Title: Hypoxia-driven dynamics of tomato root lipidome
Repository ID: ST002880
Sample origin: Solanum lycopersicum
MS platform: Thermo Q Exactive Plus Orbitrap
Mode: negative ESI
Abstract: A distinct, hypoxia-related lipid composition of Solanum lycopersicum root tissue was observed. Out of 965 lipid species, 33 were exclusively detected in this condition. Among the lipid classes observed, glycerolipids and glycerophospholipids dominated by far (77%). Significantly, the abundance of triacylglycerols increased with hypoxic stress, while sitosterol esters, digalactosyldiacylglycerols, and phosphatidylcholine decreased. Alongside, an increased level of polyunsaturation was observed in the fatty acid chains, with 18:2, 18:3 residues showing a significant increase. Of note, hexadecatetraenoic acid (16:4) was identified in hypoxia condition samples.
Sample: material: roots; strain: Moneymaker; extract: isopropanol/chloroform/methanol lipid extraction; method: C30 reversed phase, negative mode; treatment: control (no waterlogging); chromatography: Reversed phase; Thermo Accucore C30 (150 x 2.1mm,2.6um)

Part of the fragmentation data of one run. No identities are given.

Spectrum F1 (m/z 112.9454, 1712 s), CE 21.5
<pre>
[68.994, 1000]
</pre>

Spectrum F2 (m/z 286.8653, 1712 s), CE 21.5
<pre>
[254.875, 1000]
[112.984, 129]
[160.888, 84]
</pre>

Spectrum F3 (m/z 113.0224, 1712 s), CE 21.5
<pre>
[68.994, 1000]
</pre>

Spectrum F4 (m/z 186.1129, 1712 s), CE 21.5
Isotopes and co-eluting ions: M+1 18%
<pre>
[186.113, 1000]
[125.096, 421]
[158.892, 217]
[142.897, 157]
[71.044, 52]
[71.040, 44]
[115.919, 41]
[140.991, 28]
[139.889, 28]
[57.974, 25]
[127.888, 24]
[54.068, 20]
</pre>

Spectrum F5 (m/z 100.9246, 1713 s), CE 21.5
<pre>
[100.925, 1000]
[71.047, 50]
[71.051, 42]
[57.033, 41]
[71.042, 39]
</pre>

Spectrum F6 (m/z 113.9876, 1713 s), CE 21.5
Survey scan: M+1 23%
<pre>
[68.994, 1000]
[69.998, 834]
[113.988, 160]
[97.930, 58]
[59.049, 53]
</pre>

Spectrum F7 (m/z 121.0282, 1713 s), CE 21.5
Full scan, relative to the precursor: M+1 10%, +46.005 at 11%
<pre>
[121.028, 1000]
[69.919, 238]
[94.028, 34]
[54.039, 18]
</pre>

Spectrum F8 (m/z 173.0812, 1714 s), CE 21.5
<pre>
[173.081, 1000]
[111.080, 551]
[129.878, 302]
[112.984, 156]
[78.953, 107]
[59.012, 103]
[128.880, 83]
[129.091, 74]
[156.894, 69]
[127.111, 63]
[115.919, 58]
[76.958, 55]
[68.994, 50]
[99.924, 48]
</pre>

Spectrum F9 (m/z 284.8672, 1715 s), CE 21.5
<pre>
[252.877, 1000]
[158.890, 115]
[112.984, 93]
</pre>

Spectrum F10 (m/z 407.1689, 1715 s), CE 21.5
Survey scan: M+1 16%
<pre>
[112.984, 1000]
[71.069, 110]
[68.994, 91]
</pre>

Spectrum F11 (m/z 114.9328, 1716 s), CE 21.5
<pre>
[114.933, 1000]
[68.994, 547]
[99.924, 395]
[70.934, 91]
[97.930, 87]
[69.998, 40]
[70.939, 37]
[71.049, 33]
[71.975, 25]
</pre>

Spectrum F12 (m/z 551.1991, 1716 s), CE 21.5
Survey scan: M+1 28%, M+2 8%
<pre>
[112.984, 1000]
[68.994, 101]
</pre>

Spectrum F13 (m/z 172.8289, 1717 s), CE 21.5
<pre>
[172.830, 1000]
[111.080, 325]
[112.984, 130]
[129.878, 86]
[78.953, 62]
[71.044, 60]
[59.012, 50]
[71.049, 41]
[76.957, 41]
[129.091, 36]
[155.886, 33]
[128.880, 28]
[71.052, 27]
[156.893, 21]
</pre>

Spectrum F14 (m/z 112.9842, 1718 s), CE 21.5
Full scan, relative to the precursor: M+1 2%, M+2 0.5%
<pre>
[68.994, 1000]
[112.984, 99]
</pre>

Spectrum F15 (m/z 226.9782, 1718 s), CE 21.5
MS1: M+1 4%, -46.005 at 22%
<pre>
[112.984, 1000]
[68.994, 90]
</pre>

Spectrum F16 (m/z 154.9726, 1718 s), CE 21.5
<pre>
[112.984, 1000]
[60.986, 278]
[68.994, 180]
[58.990, 118]
</pre>

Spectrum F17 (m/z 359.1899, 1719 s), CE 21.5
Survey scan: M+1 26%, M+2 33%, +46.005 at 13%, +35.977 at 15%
<pre>
[233.166, 1000]
[112.984, 945]
[221.053, 473]
[65.930, 391]
[64.948, 369]
</pre>

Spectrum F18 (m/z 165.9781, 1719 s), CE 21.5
<pre>
[165.836, 1000]
[165.978, 864]
[166.050, 167]
[166.014, 49]
[165.866, 40]
</pre>

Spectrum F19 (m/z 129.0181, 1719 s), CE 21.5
<pre>
[85.028, 1000]
[61.987, 383]
[129.018, 295]
[121.162, 171]
</pre>

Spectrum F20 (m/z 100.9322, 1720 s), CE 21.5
<pre>
[100.932, 1000]
[57.033, 26]
[74.974, 11]
</pre>

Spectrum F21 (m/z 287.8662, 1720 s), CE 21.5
<pre>
[255.876, 1000]
[161.888, 90]
</pre>

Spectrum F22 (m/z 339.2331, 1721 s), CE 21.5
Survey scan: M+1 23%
<pre>
[339.233, 1000]
[163.112, 36]
</pre>

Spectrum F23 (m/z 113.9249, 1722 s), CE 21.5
<pre>
[68.994, 1000]
[69.998, 846]
[113.925, 332]
[59.049, 51]
[97.930, 44]
[57.033, 42]
</pre>

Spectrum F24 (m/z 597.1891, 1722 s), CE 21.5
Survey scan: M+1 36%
<pre>
[158.974, 1000]
[115.919, 416]
[70.081, 292]
[100.932, 158]
[70.077, 105]
[112.984, 85]
[299.961, 47]
[179.987, 46]
[93.049, 46]
[69.080, 45]
</pre>

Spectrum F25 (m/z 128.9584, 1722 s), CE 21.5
<pre>
[85.028, 1000]
[71.048, 508]
[71.043, 455]
[99.925, 402]
[71.051, 396]
[61.987, 291]
[101.023, 243]
</pre>

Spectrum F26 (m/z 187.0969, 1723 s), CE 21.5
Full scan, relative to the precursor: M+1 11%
<pre>
[187.097, 1000]
[125.096, 485]
[159.893, 332]
[158.892, 279]
[143.898, 197]
[142.897, 189]
[99.924, 58]
[115.919, 58]
[116.927, 36]
[169.086, 30]
[143.106, 28]
[126.099, 24]
[59.012, 23]
[144.922, 20]
</pre>

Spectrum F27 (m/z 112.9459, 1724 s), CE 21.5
<pre>
[68.994, 1000]
</pre>

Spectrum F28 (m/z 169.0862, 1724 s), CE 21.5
<pre>
[125.096, 1000]
[169.086, 587]
[134.864, 208]
[125.060, 119]
[97.064, 113]
[71.049, 103]
[123.080, 47]
[134.893, 46]
[132.866, 40]
</pre>

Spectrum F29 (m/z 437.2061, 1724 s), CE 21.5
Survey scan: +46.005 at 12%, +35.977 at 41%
<pre>
[112.984, 1000]
[71.049, 81]
[68.994, 79]
[71.052, 50]
[71.044, 49]
</pre>

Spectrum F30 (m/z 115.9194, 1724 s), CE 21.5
<pre>
[115.919, 1000]
[99.924, 137]
</pre>

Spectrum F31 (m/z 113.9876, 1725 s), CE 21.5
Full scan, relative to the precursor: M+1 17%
<pre>
[68.994, 1000]
[69.998, 816]
[113.988, 158]
[59.049, 58]
[97.930, 46]
</pre>

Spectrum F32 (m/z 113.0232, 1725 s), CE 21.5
<pre>
[68.994, 1000]
</pre>

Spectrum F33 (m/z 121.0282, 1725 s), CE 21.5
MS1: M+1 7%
<pre>
[121.028, 1000]
[94.029, 37]
[61.987, 25]
</pre>

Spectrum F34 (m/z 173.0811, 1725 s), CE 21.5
<pre>
[173.081, 1000]
[111.080, 556]
[129.878, 213]
[112.984, 154]
[59.012, 116]
[78.953, 88]
[115.920, 68]
[76.957, 61]
[128.880, 59]
[129.091, 52]
[99.924, 52]
[116.928, 52]
[57.033, 47]
[61.987, 46]
</pre>

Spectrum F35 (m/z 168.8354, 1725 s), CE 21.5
<pre>
[168.835, 1000]
[125.096, 651]
[97.065, 64]
[125.060, 58]
[134.864, 43]
[71.049, 41]
[141.090, 36]
[90.891, 31]
[108.090, 26]
</pre>

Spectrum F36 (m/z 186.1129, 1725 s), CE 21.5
<pre>
[186.113, 1000]
[125.096, 503]
[158.892, 253]
[142.897, 184]
[112.984, 54]
[115.919, 37]
[141.904, 29]
[97.064, 26]
[57.974, 22]
</pre>

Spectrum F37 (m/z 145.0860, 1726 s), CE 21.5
<pre>
[115.919, 1000]
[100.932, 355]
[101.059, 113]
[116.919, 98]
[83.049, 98]
[99.924, 80]
[145.086, 76]
[99.080, 50]
</pre>

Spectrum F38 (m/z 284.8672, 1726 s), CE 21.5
<pre>
[252.877, 1000]
[158.890, 122]
[112.984, 86]
[71.068, 51]
[284.869, 42]
</pre>

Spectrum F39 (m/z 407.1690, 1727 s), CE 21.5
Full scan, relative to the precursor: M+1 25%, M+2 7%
<pre>
[112.984, 1000]
[68.994, 77]
</pre>

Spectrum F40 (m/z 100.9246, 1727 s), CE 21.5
<pre>
[100.925, 1000]
[71.047, 63]
[71.042, 47]
[71.050, 39]
[57.033, 36]
[65.925, 18]
</pre>

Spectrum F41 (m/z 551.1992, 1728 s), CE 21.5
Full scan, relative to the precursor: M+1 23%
<pre>
[112.984, 1000]
[68.994, 102]
</pre>

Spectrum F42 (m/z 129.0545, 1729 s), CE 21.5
<pre>
[70.937, 1000]
[85.028, 988]
[61.987, 727]
[101.023, 438]
[99.924, 359]
[129.055, 319]
[53.007, 195]
[117.891, 190]
[76.021, 168]
</pre>

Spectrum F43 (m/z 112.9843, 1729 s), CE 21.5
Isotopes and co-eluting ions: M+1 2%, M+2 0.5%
<pre>
[68.994, 1000]
[112.984, 97]
</pre>

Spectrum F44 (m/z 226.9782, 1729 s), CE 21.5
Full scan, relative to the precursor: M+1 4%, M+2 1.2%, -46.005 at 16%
<pre>
[112.984, 1000]
[68.994, 89]
</pre>

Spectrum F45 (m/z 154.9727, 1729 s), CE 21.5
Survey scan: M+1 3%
<pre>
[112.984, 1000]
[60.986, 263]
[68.994, 196]
[58.990, 107]
</pre>

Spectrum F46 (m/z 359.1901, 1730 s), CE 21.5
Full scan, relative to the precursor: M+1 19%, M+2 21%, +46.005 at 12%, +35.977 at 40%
<pre>
[70.381, 1000]
[112.984, 505]
[233.166, 481]
[295.183, 250]
[100.146, 172]
[106.218, 165]
[97.268, 162]
[54.778, 135]
</pre>

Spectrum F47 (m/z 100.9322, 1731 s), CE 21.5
<pre>
[100.932, 1000]
[57.033, 18]
</pre>

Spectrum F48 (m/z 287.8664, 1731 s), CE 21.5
<pre>
[255.876, 1000]
[161.888, 111]
</pre>

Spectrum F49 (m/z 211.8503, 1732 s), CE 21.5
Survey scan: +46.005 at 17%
<pre>
[179.858, 1000]
[180.858, 535]
[211.848, 141]
[118.923, 84]
</pre>

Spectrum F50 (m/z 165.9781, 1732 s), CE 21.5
<pre>
[165.978, 1000]
[122.031, 25]
[150.008, 22]
</pre>

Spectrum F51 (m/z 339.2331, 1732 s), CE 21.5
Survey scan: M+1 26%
<pre>
[339.233, 1000]
[163.112, 37]
</pre>

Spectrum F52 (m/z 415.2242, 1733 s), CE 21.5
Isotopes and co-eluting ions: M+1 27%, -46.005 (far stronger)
<pre>
[70.277, 1000]
[112.984, 181]
[363.610, 162]
[213.911, 159]
[97.333, 145]
[227.403, 142]
[90.162, 133]
[52.987, 125]
</pre>

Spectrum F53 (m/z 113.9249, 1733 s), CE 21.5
<pre>
[68.994, 1000]
[69.998, 881]
[113.925, 342]
[97.930, 64]
[59.049, 55]
</pre>

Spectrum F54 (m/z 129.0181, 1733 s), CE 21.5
<pre>
[85.028, 1000]
[129.018, 685]
[101.023, 455]
[99.924, 386]
[61.987, 326]
</pre>

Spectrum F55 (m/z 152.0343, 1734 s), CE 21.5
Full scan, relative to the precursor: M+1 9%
<pre>
[152.034, 1000]
[120.896, 42]
[112.984, 42]
[122.036, 35]
[109.028, 29]
[69.074, 27]
[57.896, 21]
</pre>

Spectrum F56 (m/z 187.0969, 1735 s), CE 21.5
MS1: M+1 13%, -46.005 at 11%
<pre>
[187.097, 1000]
[125.096, 436]
[159.893, 329]
[158.892, 308]
[143.898, 193]
[142.897, 177]
[70.044, 141]
[115.919, 65]
[99.924, 54]
[59.012, 41]
[126.100, 34]
[116.928, 33]
[169.087, 28]
[66.084, 21]
</pre>

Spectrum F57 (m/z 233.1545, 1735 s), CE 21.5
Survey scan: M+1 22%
<pre>
[233.152, 1000]
[138.999, 301]
[112.984, 93]
[201.940, 73]
[200.940, 63]
[188.942, 62]
[200.866, 34]
[157.884, 27]
[201.864, 23]
[137.004, 23]
[159.893, 21]
[176.941, 19]
[144.952, 16]
[187.938, 16]
</pre>

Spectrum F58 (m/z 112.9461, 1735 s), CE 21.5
<pre>
[68.994, 1000]
</pre>

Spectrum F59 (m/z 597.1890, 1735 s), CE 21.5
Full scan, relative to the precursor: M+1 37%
<pre>
[158.974, 1000]
[115.919, 477]
[100.932, 175]
[112.984, 156]
[71.046, 135]
[71.050, 103]
[71.053, 75]
[404.061, 62]
[402.215, 60]
[91.021, 58]
[430.253, 52]
[87.091, 51]
[336.838, 50]
[503.143, 48]
</pre>

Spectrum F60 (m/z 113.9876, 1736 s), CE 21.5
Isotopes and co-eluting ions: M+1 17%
<pre>
[68.994, 1000]
[69.998, 902]
[113.988, 196]
[59.049, 70]
[97.930, 53]
</pre>
